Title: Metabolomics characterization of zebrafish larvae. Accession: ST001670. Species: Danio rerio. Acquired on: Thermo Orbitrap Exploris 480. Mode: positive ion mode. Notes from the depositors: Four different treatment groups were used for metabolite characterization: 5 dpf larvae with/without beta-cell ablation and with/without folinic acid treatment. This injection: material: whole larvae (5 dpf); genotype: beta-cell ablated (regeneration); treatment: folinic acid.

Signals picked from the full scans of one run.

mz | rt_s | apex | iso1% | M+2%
677.339 | 434 | 1.4e5 | - | -
346.090 | 434 | 1.3e5 | - | -
287.138 | 434 | 1.1e5 | - | -
377.142 | 434 | 1.1e5 | - | -
702.165 | 434 | 9.7e4 | - | -
420.162 | 434 | 9.7e4 | - | -
411.260 | 434 | 8.8e4 | - | -
557.151 | 434 | 8.6e4 | - | -
377.202 | 434 | 8.5e4 | - | -
362.085 | 435 | 8.4e5 | - | -
116.066 | 435 | 5.6e5 | - | -
358.197 | 435 | 4.9e5 | 20 | -
362.193 | 435 | 4.5e5 | - | -
138.055 | 435 | 3.7e5 | - | -
551.245 | 435 | 3.4e5 | - | -
187.108 | 435 | 2.7e5 | - | -
190.107 | 435 | 2.7e5 | - | -
587.267 | 435 | 2.3e5 | - | -
725.169 | 435 | 2.2e5 | - | -
195.100 | 435 | 2.0e5 | - | -
343.197 | 435 | 1.9e5 | - | -
292.103 | 435 | 1.7e5 | - | -
842.425 | 435 | 1.7e5 | 49 | -
630.072 | 435 | 1.6e5 | - | -
376.172 | 435 | 1.5e5 | - | -
215.103 | 435 | 1.4e5 | - | -
290.124 | 435 | 1.3e5 | - | -
361.082 | 435 | 1.2e5 | - | -
116.079 | 435 | 1.2e5 | - | -
731.182 | 435 | 1.2e5 | - | -
334.161 | 435 | 1.2e5 | - | -
146.076 | 435 | 1.1e5 | - | -
419.200 | 435 | 1.1e5 | - | -
464.274 | 435 | 1.1e5 | - | -
210.062 | 435 | 1.1e5 | - | -
429.234 | 435 | 1.1e5 | - | -
116.082 | 435 | 9.5e4 | - | -
170.092 | 435 | 9.4e4 | - | -
370.052 | 435 | 9.2e4 | - | -
214.163 | 436 | 7.9e5 | - | -
628.137 | 436 | 7.6e5 | - | -
186.076 | 436 | 7.1e5 | 9 | -
383.122 | 436 | 4.1e5 | - | -
625.116 | 436 | 3.9e5 | 27 | -
121.081 | 436 | 3.7e5 | - | -
723.152 | 436 | 3.1e5 | - | -
116.078 | 436 | 2.8e5 | - | -
213.111 | 436 | 2.7e5 | - | -
336.135 | 436 | 2.6e5 | - | -
393.137 | 436 | 2.5e5 | - | -
362.156 | 436 | 2.3e5 | - | -
532.262 | 436 | 2.2e5 | - | -
394.140 | 436 | 2.1e5 | - | -
627.135 | 436 | 1.9e5 | - | -
398.142 | 436 | 1.5e5 | - | -
116.063 | 436 | 1.5e5 | - | -
174.149 | 436 | 1.3e5 | - | -
213.160 | 436 | 1.3e5 | - | -
134.118 | 436 | 1.1e5 | - | -
302.171 | 436 | 1.0e5 | - | -
168.066 | 436 | 9.8e4 | - | -
144.066 | 436 | 8.3e4 | - | -
173.021 | 436 | 8.7e5 | - | -
261.091 | 436 | 7.4e5 | - | -
276.144 | 436 | 5.2e5 | 14 | -
98.984 | 436 | 4.8e5 | - | -
265.085 | 436 | 4.6e5 | - | -
174.015 | 436 | 4.0e5 | - | -
176.031 | 436 | 3.5e5 | - | -
453.235 | 436 | 3.4e5 | - | -
227.103 | 436 | 3.2e5 | - | -
184.027 | 436 | 2.7e5 | - | -
245.113 | 436 | 2.5e5 | - | -
414.127 | 436 | 2.3e5 | - | -
297.108 | 436 | 2.1e5 | - | -
204.098 | 436 | 2.0e5 | - | -
272.161 | 436 | 1.8e5 | - | -
284.080 | 436 | 1.8e5 | - | -
75.076 | 436 | 1.8e5 | - | -
432.084 | 436 | 1.5e5 | - | -
499.282 | 436 | 1.5e5 | 68 | -
415.058 | 436 | 1.4e5 | - | -
378.177 | 436 | 1.4e5 | - | -
191.042 | 436 | 1.2e5 | - | -
452.231 | 436 | 1.1e5 | - | -
347.023 | 436 | 9.4e4 | - | -
346.111 | 436 | 9.4e4 | - | -
324.059 | 437 | 6.9e5 | - | -
615.155 | 437 | 6.6e5 | 19 | -
379.181 | 437 | 6.2e5 | - | -
375.188 | 437 | 4.7e5 | - | -
116.075 | 437 | 3.6e5 | - | -
227.167 | 437 | 3.5e5 | - | -
89.055 | 437 | 3.5e5 | - | -
130.086 | 437 | 2.6e5 | - | -
689.299 | 437 | 2.2e5 | - | -
335.064 | 437 | 1.9e5 | - | -
176.113 | 437 | 1.9e5 | - | -
361.171 | 437 | 1.7e5 | - | -
325.043 | 437 | 1.5e5 | - | -
